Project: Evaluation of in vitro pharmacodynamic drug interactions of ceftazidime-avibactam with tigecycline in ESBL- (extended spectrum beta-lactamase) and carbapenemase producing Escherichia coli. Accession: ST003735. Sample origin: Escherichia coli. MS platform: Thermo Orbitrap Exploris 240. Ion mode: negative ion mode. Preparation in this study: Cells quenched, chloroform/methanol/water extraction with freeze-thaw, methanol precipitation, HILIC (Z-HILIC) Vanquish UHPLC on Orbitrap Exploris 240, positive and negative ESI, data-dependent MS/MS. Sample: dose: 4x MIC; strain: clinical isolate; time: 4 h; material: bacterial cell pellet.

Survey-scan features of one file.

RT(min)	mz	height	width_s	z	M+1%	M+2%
0.79	301.1660	4.3e5	6	-	-	-
0.79	341.3064	3.6e5	7	-	-	-
0.79	251.2018	3.2e5	4	-	-	-
0.79	225.1134	2.8e5	5	-	-	-
0.79	327.2543	2.5e5	6	-	-	-
0.79	266.0785	2.5e5	7	-	-	-
0.79	317.1973	2.5e5	4	-	-	-
0.79	287.1867	2.4e5	4	-	-	-
0.79	405.2135	2.3e5	5	-	-	-
0.80	225.1862	2.1e6	5	1	16	-
0.80	759.5173	7.9e5	6	-	-	-
0.80	149.0609	2.7e5	4	-	-	-
0.81	277.1844	2.0e6	5	1	20	-
0.81	79.9438	1.9e6	3	-	-	-
0.81	283.2280	4.6e5	6	-	-	-
0.81	309.1531	3.3e5	3	-	-	-
0.81	85.9490	3.3e5	4	-	-	-
0.83	239.1291	1.8e6	4	-	-	-
0.83	717.4706	1.7e6	5	1	43	-
0.83	299.2592	1.5e6	4	1	18	-
0.83	83.0584	1.0e6	4	-	-	-
0.83	705.4703	6.8e5	5	-	-	-
0.83	211.1705	6.4e5	6	-	-	-
0.83	82.8345	5.3e5	6	-	-	-
0.83	303.1816	2.6e5	6	-	-	-
0.83	743.4872	2.5e5	4	-	-	-
0.83	311.2230	2.3e5	5	-	-	-
0.83	82.9459	1.9e5	6	-	-	-
0.83	719.2251	1.2e5	5	-	-	-
0.84	255.1968	1.2e6	4	1	17	-
0.84	761.5334	6.7e5	7	1	44	-
0.84	80.0553	6.2e5	5	-	-	-
0.84	760.5205	5.7e5	6	-	-	-
0.84	665.4392	5.4e5	4	1	45	-
0.84	83.1699	3.4e5	4	-	-	-
0.84	297.1708	3.4e5	4	-	-	-
0.84	707.4857	3.4e5	4	-	-	-
0.84	253.1812	3.1e5	4	-	-	-
0.84	313.2387	2.8e5	5	-	-	-
0.84	731.4861	2.5e5	4	-	-	-
0.84	148.9528	1.8e5	4	-	-	-
0.84	247.1915	1.8e5	4	-	-	-
0.84	91.0302	1.3e5	3	-	-	-
0.85	269.2123	1.9e6	4	1	19	-
0.85	113.0609	7.1e5	7	-	-	-
0.85	295.2279	4.9e5	6	-	-	-
0.85	771.5173	4.0e5	7	-	-	-
0.85	735.4809	3.5e5	4	-	-	-
0.85	99.0452	3.5e5	6	-	-	-
0.85	763.5126	3.2e5	5	1	61	-
0.85	283.1916	2.5e5	4	-	-	-
0.85	363.2031	2.4e5	7	-	-	-
0.85	329.2336	2.3e5	5	-	-	-
0.85	111.0453	2.1e5	2	-	-	-
0.85	279.0907	2.0e5	4	-	-	-
0.85	285.1344	1.6e5	4	-	-	-
0.86	271.2280	1.3e6	4	1	27	-
0.86	155.0715	1.1e6	4	-	-	-
0.86	277.1446	5.8e5	2	-	-	-
0.86	183.1392	5.6e5	4	-	-	-
0.86	305.1607	5.2e5	3	-	-	-
0.86	195.1392	5.0e5	5	-	-	-
0.86	241.1083	5.0e5	4	-	-	-
0.86	321.1557	3.9e5	3	-	-	-
0.86	257.2123	3.7e5	4	-	-	-
0.86	379.1979	3.5e5	6	-	-	-
0.86	257.1395	3.3e5	4	-	-	-
0.86	223.1341	3.1e5	4	-	-	-
0.86	224.1658	2.7e5	3	-	-	-
0.86	240.1324	2.5e5	3	-	-	-
0.86	706.4743	2.4e5	5	-	-	-
0.86	97.0659	2.2e5	4	-	-	-
0.86	267.1966	2.2e5	5	-	-	-
0.86	289.1658	2.1e5	4	-	-	-
0.86	321.1922	1.9e5	3	-	-	-
0.86	251.1291	1.9e5	5	-	-	-
0.86	596.5451	1.6e5	2	-	-	-
0.86	87.0088	1.6e5	3	-	-	-
0.86	751.5298	1.5e5	6	-	-	-
0.86	275.1503	1.4e5	3	-	-	-
0.86	245.1396	1.4e5	3	-	-	-
0.86	251.1654	9.1e4	5	-	-	-
0.87	241.1811	4.9e5	3	-	-	-
0.87	236.1055	4.2e5	14	-	-	-
0.87	243.1967	3.8e5	2	-	-	-
0.87	169.1236	3.3e5	4	-	-	-
0.87	315.2542	2.9e5	2	-	-	-
0.87	229.1811	2.2e5	4	-	-	-
0.87	623.5726	1.7e5	4	-	-	-
0.87	259.1552	1.7e5	4	-	-	-
0.87	307.1553	1.6e5	2	-	-	-
0.87	195.1028	1.5e5	5	-	-	-
0.87	71.0139	1.3e5	4	-	-	-
0.87	267.1602	1.1e5	4	-	-	-
0.87	233.1760	1.1e5	4	-	-	-
0.87	295.1549	9.0e4	2	-	-	-
0.88	209.1548	7.1e5	3	-	-	-
0.88	76.4998	6.8e5	2	-	-	-
0.88	269.1396	5.5e5	3	-	-	-
0.88	227.1654	4.5e5	3	-	-	-
0.88	79.3906	3.8e5	2	-	-	-
0.88	315.1818	2.6e5	2	-	-	-
0.88	241.1447	2.6e5	4	-	-	-
0.88	229.1446	2.1e5	5	-	-	-
0.88	285.2071	2.0e5	3	-	-	-
0.88	255.1602	1.3e5	5	-	-	-
0.88	329.1531	1.3e5	2	-	-	-
0.88	261.1345	1.2e5	2	-	-	-
0.88	267.0719	9.6e4	2	-	-	-
0.88	231.1603	8.3e4	2	-	-	-
0.89	143.1079	2.0e6	2	-	-	-
0.89	253.1447	1.9e6	3	-	-	-
0.89	242.1764	1.5e6	2	1	13	-
0.89	249.1134	8.6e5	2	-	-	-
0.89	213.1497	6.0e5	3	-	-	-
0.89	420.7447	4.5e5	3	2	53	-
0.89	177.0923	3.6e5	3	-	-	-
0.89	79.6145	2.8e5	3	-	-	-
0.89	315.0966	2.7e5	5	-	-	-
0.89	199.1341	2.4e5	3	-	-	-
0.89	480.3001	2.2e5	2	-	-	-
0.89	215.1654	1.9e5	5	-	-	-
0.89	173.1184	1.7e5	2	-	-	-
0.89	275.1402	1.7e5	2	-	-	-
0.89	186.1137	1.6e5	3	-	-	-
0.89	448.2738	1.5e5	2	-	-	-
0.89	185.1184	1.5e5	9	-	-	-
0.89	201.1498	1.2e5	3	-	-	-
0.89	251.0594	1.0e5	6	-	-	-
0.89	354.2039	9.9e4	4	-	-	-
0.89	213.1134	9.1e4	3	-	-	-
0.89	271.1665	8.8e4	4	-	-	-
0.89	496.2767	7.7e4	2	-	-	-
0.90	660.4607	1.7e6	8	1	44	-
0.90	277.1228	6.2e5	5	-	-	-
0.90	313.0997	4.6e5	9	-	-	-
0.90	634.4451	3.8e5	7	1	43	-
0.90	674.4762	3.7e5	8	1	32	-
0.90	842.4945	3.0e5	4	-	-	-
0.90	434.7604	3.0e5	4	-	-	-
0.90	76.6114	2.9e5	3	-	-	-
0.90	729.5263	2.8e5	10	-	-	-
0.90	870.5259	2.2e5	5	-	-	-
0.90	632.4290	1.7e5	5	1	34	-
0.90	165.0228	1.7e5	5	-	-	-
0.90	342.2402	1.7e5	4	-	-	-
0.90	712.4919	1.6e5	5	1	54	-
0.90	416.3752	1.6e5	2	-	-	-
0.90	868.5108	9.8e4	4	-	-	-
0.91	76.4999	1.1e6	8	-	-	-
0.91	217.0032	2.4e5	6	-	-	-
0.91	844.5100	2.3e5	4	1	32	-
0.91	730.5385	1.4e5	7	-	-	-
0.91	710.4245	1.0e5	2	-	-	-
0.91	658.4451	7.5e4	5	-	-	-
0.91	732.5178	7.5e4	6	-	-	-
0.92	702.5075	2.0e6	9	1	47	10
0.92	201.0257	5.5e5	7	1	11	14
0.92	700.4915	3.2e5	9	1	46	-
0.92	79.6145	3.1e5	6	-	-	-
0.92	306.0767	2.0e5	6	-	-	-
0.92	79.5021	1.4e5	8	-	-	-
0.92	740.5231	1.4e5	9	-	-	-
0.92	704.4866	1.1e5	7	-	-	-
0.92	133.0144	1.0e5	4	-	-	-
0.92	82.5052	1.0e5	8	-	-	-
0.92	79.7260	1.0e5	4	-	-	-
0.92	96.9698	8.5e4	7	-	-	-
0.93	728.5230	6.3e5	9	-	-	-
0.93	691.5110	4.4e5	9	1	26	-
0.93	676.4921	1.1e5	8	-	-	-
0.94	141.0171	1.2e6	8	1	4	-
0.94	129.0558	5.8e5	8	-	-	-
0.94	191.0199	2.8e5	6	-	-	-
0.95	340.1881	3.3e5	7	-	-	-
0.95	127.0014	9.2e4	21	-	-	-
0.96	376.1650	2.6e5	7	-	-	-
0.96	249.1358	1.6e5	6	-	-	-
0.96	137.1046	9.4e4	9	-	-	-
0.96	378.1620	8.8e4	6	-	-	-
0.96	243.1714	8.7e4	8	-	-	-
0.96	403.1840	7.7e4	8	-	-	-
0.97	121.0296	1.3e5	18	-	-	-
0.97	688.5289	1.2e5	6	-	-	-
0.97	82.8344	1.1e5	3	-	-	-
0.97	102.0561	9.3e4	14	-	-	-
0.97	79.7260	7.8e4	4	-	-	-
0.98	89.0245	2.3e5	45	-	-	-
0.98	341.1915	7.6e4	8	-	-	-
0.99	61.9884	1.5e6	3	-	-	-
1.00	340.1187	2.1e5	8	-	-	-
1.02	61.9884	1.7e6	6	-	-	-
1.09	134.8948	1.1e6	19	-	-	-
1.09	135.8949	1.1e5	19	-	-	-
1.11	239.0598	1.6e5	16	-	-	-
1.12	313.0787	7.9e4	13	-	-	-
1.13	136.8918	3.1e5	19	-	-	-
1.13	165.0411	8.7e4	22	-	-	-
1.17	352.2135	2.6e5	31	-	-	-
1.17	131.0365	1.3e5	4	-	-	-
1.17	338.1978	1.0e5	8	-	-	-
1.18	169.8339	4.1e5	9	-	-	-
1.18	171.8321	1.7e5	8	-	-	-
1.18	160.9357	8.8e4	11	-	-	-
1.19	167.8369	4.7e5	9	-	-	-
1.20	194.9060	2.5e5	8	-	-	-
1.24	65.0146	2.1e6	7	-	-	-
1.24	97.0408	5.5e5	9	-	-	-
1.24	131.0364	2.8e5	4	-	-	-
1.25	105.0459	2.4e5	6	-	-	-
1.25	130.9443	2.1e5	18	-	-	-
1.25	688.5306	7.5e4	4	-	-	-
1.26	172.9580	1.0e6	4	-	-	-
1.26	145.0521	9.2e5	4	-	-	-
1.26	76.4999	3.5e5	5	-	-	-
1.26	100.9337	2.9e5	18	-	-	-
1.26	239.1262	2.4e5	5	-	-	-
1.26	729.5266	1.9e5	18	-	-	-
1.26	79.3906	1.3e5	7	-	-	-
1.26	173.9577	1.1e5	7	-	-	-
1.26	363.1852	1.1e5	4	-	-	-
1.26	174.9550	9.3e4	13	-	-	-
1.26	186.9737	8.5e4	6	-	-	-
1.27	196.9945	4.9e5	14	-	-	-
1.27	154.9476	3.0e5	11	-	-	-
1.27	253.1115	3.0e5	4	-	-	-
1.27	166.0545	2.5e5	22	-	-	-
1.27	309.1747	2.4e5	11	-	-	-
1.27	328.1688	2.2e5	9	1	25	38
1.27	334.9389	1.6e5	14	-	-	-
1.27	208.9348	1.5e5	11	-	-	-
1.27	770.4950	1.4e5	7	-	-	-
1.27	420.7447	1.4e5	11	2	56	-
1.27	213.1498	1.4e5	9	-	-	-
1.27	79.6146	1.2e5	7	-	-	-
1.27	277.1481	1.0e5	3	-	-	-
1.27	692.5142	9.3e4	7	-	-	-
1.27	796.5104	8.6e4	7	-	-	-
1.28	119.0171	7.8e5	21	-	-	-
1.28	292.9461	2.0e5	10	-	-	-
1.28	434.7604	1.4e5	10	2	57	-
1.28	221.0309	1.3e5	13	-	-	-
1.28	223.0285	9.3e4	28	-	-	-
1.28	353.2168	8.9e4	23	-	-	-
1.28	870.5265	7.7e4	4	-	-	-
1.28	96.9697	7.6e4	9	-	-	-
1.30	179.0383	4.7e5	23	-	-	-
1.30	675.4789	1.0e5	6	-	-	-
1.30	296.1268	7.6e4	8	-	-	-
1.31	232.9249	1.2e6	13	-	-	-
1.31	256.9613	8.4e5	13	-	-	-
1.31	265.1481	7.8e5	22	1	15	-
1.31	143.1079	7.5e5	8	-	-	-
1.31	292.8917	4.5e5	14	-	-	-
1.31	310.9023	4.5e5	12	-	-	-
1.31	351.2214	3.1e5	14	-	-	-
1.31	293.1800	2.2e5	7	1	23	-
1.31	235.1215	1.4e5	41	-	-	-
1.31	114.9342	1.2e5	22	-	-	-
1.31	293.8913	1.2e5	13	-	-	-
1.31	337.2058	1.0e5	21	-	-	-
1.31	249.1497	1.0e5	9	-	-	-
1.31	311.9018	1.0e5	14	-	-	-
1.31	258.9580	9.2e4	13	-	-	-
1.31	676.4915	8.0e4	5	-	-	-
1.32	145.0522	2.0e6	3	1	7	-
1.32	92.0255	1.5e6	3	-	-	-
1.32	109.0408	1.4e6	3	-	-	-
1.32	133.0521	1.4e6	3	-	-	-
1.32	131.0365	1.3e6	3	-	-	-
1.32	130.0412	1.1e6	3	-	-	-
1.32	118.0412	8.2e5	3	-	-	-
1.32	90.0098	6.7e5	3	-	-	-
1.32	65.9986	5.2e5	3	-	-	-
1.32	104.0256	4.1e5	3	-	-	-
1.32	116.0256	3.9e5	3	-	-	-
1.32	99.0201	3.6e5	3	-	-	-
1.32	108.0204	3.1e5	3	-	-	-
1.32	138.0675	3.0e5	3	-	-	-
1.32	117.0207	2.4e5	4	-	-	-
1.32	233.9245	1.9e5	14	-	-	-
1.32	353.2009	1.4e5	21	-	-	-
1.32	314.9281	1.1e5	13	-	-	-
1.32	319.2315	1.0e5	12	-	-	-
1.32	80.0255	9.6e4	7	-	-	-
1.32	164.0661	8.8e4	6	-	-	-
1.32	316.9825	7.6e4	11	-	-	-
1.32	294.8885	7.5e4	9	-	-	-
1.33	94.9807	5.0e5	21	-	-	-
1.33	166.9839	1.2e5	21	-	-	-
1.33	234.9217	1.1e5	14	-	-	-
1.33	231.1001	8.6e4	8	-	-	-
1.33	338.9645	7.9e4	12	-	-	-
1.34	379.2528	1.4e5	20	-	-	-
1.34	121.0295	1.0e5	4	-	-	-
1.34	193.0233	8.5e4	10	-	-	-
1.35	185.1549	2.5e5	26	-	-	-
1.35	332.1380	9.0e4	5	-	-	-
1.35	292.1319	7.6e4	8	-	-	-
1.37	280.9977	8.8e4	14	-	-	-
1.37	327.1909	7.7e4	9	-	-	-
1.38	225.1110	2.0e5	4	-	-	-
1.38	239.0959	1.9e5	4	-	-	-
1.38	337.1848	8.2e4	6	-	-	-
1.39	66.0098	1.4e6	3	-	-	-
1.39	90.0099	7.3e5	2	-	-	-
1.39	114.9365	5.0e5	3	-	-	-
1.39	117.0208	2.8e5	2	-	-	-
1.39	116.9346	2.3e5	3	-	-	-
1.39	257.9609	1.2e5	14	-	-	-
1.39	130.9314	9.0e4	3	-	-	-
1.39	156.0053	8.7e4	10	-	-	-
1.39	342.9984	8.2e4	12	-	-	-
1.39	420.9759	8.1e4	11	-	-	-
1.40	297.1532	1.8e6	11	1	18	-
1.40	299.2594	1.7e5	9	-	-	-
1.40	87.0088	1.3e5	19	-	-	-
1.40	147.9467	8.8e4	9	-	-	-
1.40	263.1052	8.7e4	8	-	-	-
1.41	305.2158	2.5e5	12	1	24	-
1.41	700.9880	1.6e5	19	-	-	-
1.42	263.1290	1.6e5	4	-	-	-
1.42	701.9957	1.3e5	9	-	-	-
1.42	169.1236	1.1e5	6	-	-	-
1.42	315.2543	8.9e4	6	-	-	-
1.43	90.0099	9.2e5	5	-	-	-
1.43	99.0201	9.2e5	3	-	-	-
1.43	108.0205	7.1e5	4	-	-	-
1.43	297.2436	2.1e5	8	-	-	-
1.43	137.0358	2.0e5	10	-	-	-
1.43	74.0248	1.6e5	3	-	-	-
1.43	162.9826	1.3e5	8	-	-	-
1.43	86.0248	1.2e5	17	-	-	-
1.43	307.1589	1.0e5	6	-	-	-
1.43	299.1491	9.9e4	11	-	-	-
1.43	323.1691	9.6e4	12	-	-	-
1.44	69.0095	6.3e5	8	-	-	-
1.44	220.1466	4.6e5	5	-	-	-
1.44	75.0088	1.5e5	24	-	-	-
1.44	309.1532	1.4e5	9	-	-	-
1.44	88.0041	8.6e4	14	-	-	-
1.45	329.1529	5.3e5	4	1	21	42
1.45	291.2002	4.8e5	11	1	16	-
1.45	271.2280	3.4e5	9	-	-	-
1.45	201.1134	3.3e5	3	-	-	-
1.45	467.1414	2.8e5	4	-	-	-
1.45	123.0202	1.1e5	5	-	-	-
1.46	221.1548	1.7e6	5	1	14	-
1.46	587.3591	4.1e5	4	1	37	-
1.46	375.1795	2.4e5	5	-	-	-
1.46	117.9288	2.0e5	21	-	-	-
1.46	356.1720	1.8e5	4	-	-	-
1.46	431.2113	1.4e5	4	-	-	-
1.46	499.2373	1.3e5	6	-	-	-
1.46	233.1549	1.1e5	14	-	-	-
1.46	73.2947	8.9e4	4	-	-	-
1.47	277.1844	4.1e5	9	1	15	-
1.47	136.9914	1.5e5	21	-	-	-
1.47	156.0015	1.4e5	19	-	-	-
1.47	150.0311	1.3e5	17	-	-	-
1.47	212.0579	8.8e4	17	-	-	-
1.48	198.0787	1.1e6	7	-	-	-
1.48	161.0834	6.2e5	5	-	-	-
1.48	174.0787	6.1e5	6	-	-	-
1.48	205.0732	5.0e5	7	-	-	-
1.48	158.0474	4.7e5	7	-	-	-
1.48	188.0944	4.6e5	7	-	-	-
1.48	135.0678	4.3e5	5	-	-	-
1.48	106.0262	3.9e5	3	-	-	-
1.48	190.0736	3.3e5	8	-	-	-
1.48	201.0896	3.3e5	7	-	-	-
1.48	240.1004	3.2e5	8	-	-	-
1.48	108.0568	3.2e5	9	-	-	-
1.48	228.0892	3.0e5	6	-	-	-
1.48	187.0739	2.9e5	9	-	-	-
1.48	134.0725	2.8e5	4	-	-	-
1.48	161.0471	2.8e5	13	-	-	-
1.48	204.0892	2.6e5	7	-	-	-
1.48	148.0631	2.5e5	4	-	-	-
1.48	200.0580	2.2e5	7	-	-	-
1.48	164.0468	2.1e5	8	-	-	-
1.48	254.1161	2.0e5	8	-	-	-
1.48	174.0674	1.9e5	9	-	-	-
1.48	215.1052	1.8e5	14	-	-	-
1.48	173.0664	1.7e5	8	-	-	-
1.48	241.1208	1.6e5	18	-	-	-
1.48	228.1006	1.6e5	7	-	-	-
1.48	218.1049	1.5e5	9	-	-	-
1.48	119.0252	1.4e5	9	-	-	-
1.48	94.0411	1.3e5	9	-	-	-
1.48	185.0470	1.2e5	6	-	-	-
1.48	93.0208	1.1e5	12	-	-	-
1.48	176.0831	1.1e5	5	-	-	-
1.48	269.1158	1.1e5	6	-	-	-
1.48	152.0467	1.0e5	10	-	-	-
1.48	199.0989	9.9e4	7	-	-	-
1.48	294.1113	9.3e4	12	-	-	-
1.49	116.9287	1.8e6	18	-	-	-
1.49	213.0896	1.7e6	7	1	14	-
1.49	171.0678	1.6e6	7	-	-	-
